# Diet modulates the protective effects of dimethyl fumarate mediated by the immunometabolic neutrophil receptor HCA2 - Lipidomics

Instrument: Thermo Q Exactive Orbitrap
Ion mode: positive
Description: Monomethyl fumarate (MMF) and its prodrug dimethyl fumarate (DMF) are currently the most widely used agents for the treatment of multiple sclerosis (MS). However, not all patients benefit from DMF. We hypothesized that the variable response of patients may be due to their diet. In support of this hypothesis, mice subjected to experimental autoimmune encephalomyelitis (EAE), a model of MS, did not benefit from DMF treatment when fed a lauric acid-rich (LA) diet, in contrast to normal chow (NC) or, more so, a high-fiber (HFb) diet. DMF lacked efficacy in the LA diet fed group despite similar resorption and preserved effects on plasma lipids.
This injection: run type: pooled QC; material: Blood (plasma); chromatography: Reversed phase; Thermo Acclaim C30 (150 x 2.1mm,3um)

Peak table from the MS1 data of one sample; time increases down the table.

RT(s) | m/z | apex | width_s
480 | 794.0564 | 8.6e5 | 10
480 | 1678.0935 | 6.9e5 | 19
480 | 1766.0506 | 5.9e5 | 14
480 | 1624.5917 | 5.9e5 | 14
480 | 714.5055 | 5.4e5 | 27
480 | 1675.0703 | 5.0e5 | 20
480 | 1580.1053 | 4.9e5 | 20
480 | 1738.0920 | 4.7e5 | 20
484 | 872.5368 | 8.7e6 | 23
484 | 820.5235 | 4.2e6 | 20
484 | 907.5299 | 3.7e6 | 17
484 | 764.5218 | 2.3e6 | 20
484 | 1617.0892 | 2.1e6 | 17
484 | 664.5272 | 2.1e6 | 20
484 | 1640.0655 | 1.7e6 | 26
484 | 929.5091 | 1.4e6 | 17
484 | 940.5217 | 1.0e6 | 23
484 | 1629.0860 | 7.9e5 | 29
484 | 911.6170 | 6.8e5 | 11
484 | 1673.0628 | 5.9e5 | 23
484 | 1743.0510 | 5.8e5 | 20
484 | 1592.0782 | 4.3e5 | 20
484 | 746.4826 | 3.9e5 | 17
487 | 852.5582 | 8.0e6 | 14
487 | 878.5674 | 6.4e6 | 32
487 | 790.5350 | 3.6e6 | 17
487 | 507.4013 | 3.4e6 | 10
487 | 835.5320 | 2.8e6 | 20
487 | 779.6051 | 1.0e6 | 17
487 | 914.6389 | 1.0e6 | 23
487 | 997.5018 | 4.7e5 | 10
487 | 844.5843 | 3.6e5 | 16
487 | 1188.8269 | 3.5e5 | 16
490 | 882.5985 | 2.5e6 | 16
490 | 690.5407 | 8.7e5 | 16
490 | 829.6781 | 5.2e5 | 13
490 | 881.5780 | 3.3e5 | 13
493 | 623.5028 | 1.0e7 | 16
493 | 601.5183 | 9.7e6 | 13
493 | 839.5526 | 4.9e6 | 16
493 | 816.5497 | 3.4e6 | 19
493 | 1476.8559 | 3.3e6 | 13
493 | 883.5310 | 2.4e6 | 13
493 | 1498.8389 | 2.0e6 | 13
493 | 1493.8827 | 1.7e6 | 13
493 | 822.5251 | 1.7e6 | 13
493 | 905.5128 | 9.6e5 | 13
493 | 893.1302 | 7.0e5 | 16
493 | 1626.0668 | 6.4e5 | 13
496 | 766.5347 | 1.3e7 | 12
496 | 740.5588 | 9.8e6 | 20
496 | 846.5214 | 6.1e6 | 12
496 | 816.5890 | 4.8e6 | 12
496 | 714.5420 | 1.4e6 | 12
496 | 760.5612 | 1.3e6 | 10
496 | 863.5104 | 1.1e6 | 13
496 | 1604.0885 | 6.9e5 | 23
496 | 923.5585 | 6.6e5 | 13
496 | 719.4597 | 5.0e5 | 45
500 | 805.6187 | 1.1e7 | 13
500 | 740.5223 | 3.5e6 | 13
500 | 827.5972 | 3.0e6 | 13
500 | 649.5167 | 2.4e6 | 15
500 | 750.5643 | 1.4e6 | 12
503 | 1550.1107 | 6.3e6 | 17
503 | 1585.1061 | 5.6e6 | 20
503 | 1610.1085 | 5.4e6 | 27
503 | 766.5732 | 5.4e6 | 17
503 | 896.5341 | 4.6e6 | 13
503 | 1599.1139 | 4.1e6 | 45
503 | 844.5176 | 3.3e6 | 23
503 | 1702.0980 | 2.1e6 | 19
503 | 1669.1043 | 1.9e6 | 19
503 | 1704.1061 | 1.5e6 | 19
503 | 1548.1037 | 1.1e6 | 33
506 | 1572.6251 | 6.9e6 | 10
506 | 1635.6161 | 6.3e6 | 10
506 | 1232.3306 | 6.1e6 | 13
506 | 1576.1279 | 5.0e6 | 17
506 | 1573.1236 | 4.9e6 | 14
506 | 1232.8342 | 4.3e6 | 13
506 | 2026.8963 | 4.1e6 | 14
506 | 1623.1137 | 4.1e6 | 10
506 | 1974.9041 | 3.5e6 | 17
506 | 1582.6139 | 3.5e6 | 14
506 | 1985.3820 | 3.3e6 | 13
506 | 1975.4097 | 3.3e6 | 14
506 | 2027.4023 | 3.0e6 | 14
506 | 1220.3401 | 3.0e6 | 17
506 | 2442.6942 | 2.9e6 | 14
506 | 1963.9039 | 2.8e6 | 14
506 | 1221.8441 | 2.7e6 | 10
506 | 2020.3907 | 2.6e6 | 14
506 | 1459.1206 | 2.3e6 | 14
506 | 790.5769 | 2.0e6 | 23
506 | 1485.1324 | 1.7e6 | 14
506 | 2392.6750 | 1.3e6 | 24
506 | 1652.0871 | 1.1e6 | 30
506 | 865.6202 | 1.1e6 | 19
509 | 1986.8940 | 9.1e6 | 21
509 | 1531.6176 | 5.0e6 | 14
509 | 685.5607 | 4.0e6 | 14
509 | 2039.3961 | 4.0e6 | 14
509 | 807.6724 | 3.6e6 | 17
509 | 716.5539 | 3.0e6 | 17
509 | 2051.4023 | 2.9e6 | 17
509 | 1988.3984 | 2.8e6 | 14
509 | 1428.1219 | 2.6e6 | 17
509 | 2016.4096 | 2.3e6 | 14
509 | 2012.3951 | 1.7e6 | 14
509 | 2366.6785 | 1.7e6 | 14
509 | 1207.3260 | 1.6e6 | 23
509 | 2014.9042 | 1.2e6 | 17
513 | 1535.1568 | 1.2e7 | 13
513 | 776.5773 | 9.0e6 | 13
513 | 1999.4008 | 3.6e6 | 20
513 | 1999.9004 | 3.5e6 | 14
513 | 2050.8984 | 3.4e6 | 14
513 | 1585.6231 | 3.3e6 | 17
513 | 1648.1222 | 3.2e6 | 17
513 | 1596.1260 | 3.1e6 | 13
513 | 1648.6224 | 2.9e6 | 17
513 | 1244.8443 | 2.4e6 | 17
513 | 1703.1001 | 1.7e6 | 19
513 | 1598.6184 | 1.7e6 | 19
513 | 1647.1162 | 1.5e6 | 17
517 | 1664.1589 | 1.1e7 | 14
517 | 599.5021 | 1.0e7 | 24
517 | 1558.1320 | 4.1e6 | 17
517 | 802.5941 | 3.8e6 | 24
517 | 1604.0840 | 2.4e6 | 10
517 | 1630.1032 | 1.9e6 | 24
519 | 728.5191 | 9.2e6 | 17
519 | 1560.0937 | 7.7e6 | 13
523 | 625.5178 | 7.6e6 | 21
523 | 826.5956 | 2.9e6 | 36
526 | 1488.0938 | 7.7e6 | 14
526 | 1520.2073 | 5.8e6 | 11
526 | 1952.3912 | 4.5e6 | 18
526 | 1606.0995 | 2.9e6 | 21
526 | 797.5875 | 2.2e6 | 21
526 | 1655.1040 | 1.7e6 | 14
530 | 1977.8916 | 1.0e7 | 14
530 | 1978.3920 | 7.4e6 | 14
530 | 623.5031 | 7.0e6 | 14
530 | 1586.6104 | 6.2e6 | 18
530 | 2367.6730 | 6.1e6 | 18
530 | 1575.1170 | 5.7e6 | 18
530 | 2344.6718 | 4.3e6 | 24
530 | 1184.3396 | 3.5e6 | 14
530 | 1195.3278 | 3.4e6 | 18
530 | 1976.8913 | 2.7e6 | 24
530 | 2331.6768 | 1.9e6 | 14
534 | 2370.1817 | 9.6e6 | 14
534 | 2348.6910 | 9.1e6 | 18
534 | 2382.1810 | 8.1e6 | 14
534 | 2346.1869 | 6.8e6 | 18
534 | 1965.8957 | 5.6e6 | 24
534 | 2305.6708 | 3.4e6 | 21
534 | 2356.1717 | 2.8e6 | 14
534 | 2307.6783 | 2.5e6 | 14
534 | 2380.6819 | 2.1e6 | 14
534 | 2329.6668 | 2.1e6 | 14
534 | 793.5556 | 1.9e6 | 20
537 | 2394.6895 | 1.1e7 | 11
537 | 1588.6272 | 8.5e6 | 11
537 | 2381.6814 | 7.8e6 | 14
537 | 1990.9004 | 7.8e6 | 11
537 | 790.5378 | 6.5e6 | 21
537 | 1991.4019 | 5.9e6 | 11
537 | 1600.1197 | 5.1e6 | 14
537 | 2393.6817 | 4.3e6 | 11
537 | 575.5018 | 3.6e6 | 18
537 | 2361.6864 | 3.4e6 | 14
537 | 1605.0955 | 3.1e6 | 38
537 | 1574.1108 | 2.8e6 | 18
541 | 1562.1099 | 1.1e7 | 21
541 | 2333.1814 | 5.9e6 | 29
541 | 2320.6724 | 4.8e6 | 25
541 | 1941.8978 | 4.3e6 | 42
541 | 1581.0962 | 2.1e6 | 32
544 | 1907.4008 | 1.3e7 | 10
544 | 1490.1122 | 9.2e6 | 17
544 | 1932.4194 | 5.8e6 | 32
544 | 2321.1785 | 4.2e6 | 22
544 | 2690.4615 | 3.0e6 | 14
544 | 1149.3431 | 2.5e6 | 14
548 | 2295.6723 | 1.2e7 | 14
548 | 705.5880 | 8.3e6 | 18
548 | 1148.8439 | 7.2e6 | 14
548 | 1559.1067 | 2.9e6 | 18
551 | 2308.6823 | 7.5e6 | 25
551 | 2301.6953 | 5.3e6 | 18
551 | 1942.3946 | 5.2e6 | 32
555 | 2321.6895 | 1.3e7 | 25
555 | 1569.6064 | 1.1e7 | 18
555 | 2335.1945 | 1.1e7 | 18
555 | 1556.0946 | 8.8e6 | 22
555 | 1929.8945 | 8.8e6 | 18
555 | 2334.6927 | 8.3e6 | 18
